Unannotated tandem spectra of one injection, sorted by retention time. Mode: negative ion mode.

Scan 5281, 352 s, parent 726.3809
702.3936	24
701.4145	100
696.3662	35
682.3325	24
671.4057	35
563.1408	24
504.1264	24
469.2461	35
301.1448	12
259.0857	59

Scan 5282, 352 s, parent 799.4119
799.4203	100
727.3953	8
727.3688	8
726.4027	37
726.3762	64
701.4368	8
701.4033	8
469.2400	4
274.1583	4
259.0902	4

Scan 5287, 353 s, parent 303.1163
162.0761	100
144.0682	79
126.0533	9
118.0520	34
96.9747	7
82.0657	4
74.0233	44
73.0329	4

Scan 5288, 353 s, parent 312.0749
171.0336	5
162.0779	17
144.0699	5
144.0631	10
118.0490	100
74.0233	59

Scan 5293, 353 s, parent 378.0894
372.1994	23
372.1831	23
281.1118	100
186.1214	15
159.0759	15
158.0921	15
147.0178	15
118.0474	30
88.0361	8
74.0233	15

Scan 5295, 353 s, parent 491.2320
270.1435	100
215.0605	60
200.0543	40
171.0372	60
119.0296	20
118.0520	20
118.0459	40
116.0696	20
100.0358	20
88.0427	20

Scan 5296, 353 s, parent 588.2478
544.2816	29
544.2652	57
447.2090	69
350.1472	19
349.1435	100
327.1753	19
271.1467	19
270.1504	29
266.1101	19
114.0214	19

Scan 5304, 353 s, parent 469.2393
469.2406	100
343.0428	24
259.0928	24
241.1357	24
215.0566	12
197.0510	24
177.0302	12
143.0532	12
143.0431	12
118.0506	37

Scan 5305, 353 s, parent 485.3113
485.3040	100
469.2437	21
455.2177	14
455.1967	14
282.1167	14
186.1294	14
173.0944	14
130.0860	14
118.0445	7
74.0258	7

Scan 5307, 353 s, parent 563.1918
507.2331	13
448.1848	13
422.1671	13
422.1440	13
281.1075	13
259.1381	13
259.0906	100
241.1183	13
128.0316	13
118.0506	66

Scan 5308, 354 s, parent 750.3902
750.3929	100
748.0237	8
563.2015	4
507.2109	4
422.1296	4
363.1070	4
281.1145	4
259.1222	4
259.0906	27
118.0445	4

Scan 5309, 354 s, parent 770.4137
770.4053	100
750.3775	15
740.3306	5
740.3076	5
726.3809	10
726.3658	15
726.1916	5
696.3857	5
696.3486	5
259.0928	5

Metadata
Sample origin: Homo sapiens
MS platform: ABI Sciex 6600 TripleTOF
Strain: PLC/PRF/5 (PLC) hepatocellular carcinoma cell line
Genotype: wild type
Material: Cultured cells
Run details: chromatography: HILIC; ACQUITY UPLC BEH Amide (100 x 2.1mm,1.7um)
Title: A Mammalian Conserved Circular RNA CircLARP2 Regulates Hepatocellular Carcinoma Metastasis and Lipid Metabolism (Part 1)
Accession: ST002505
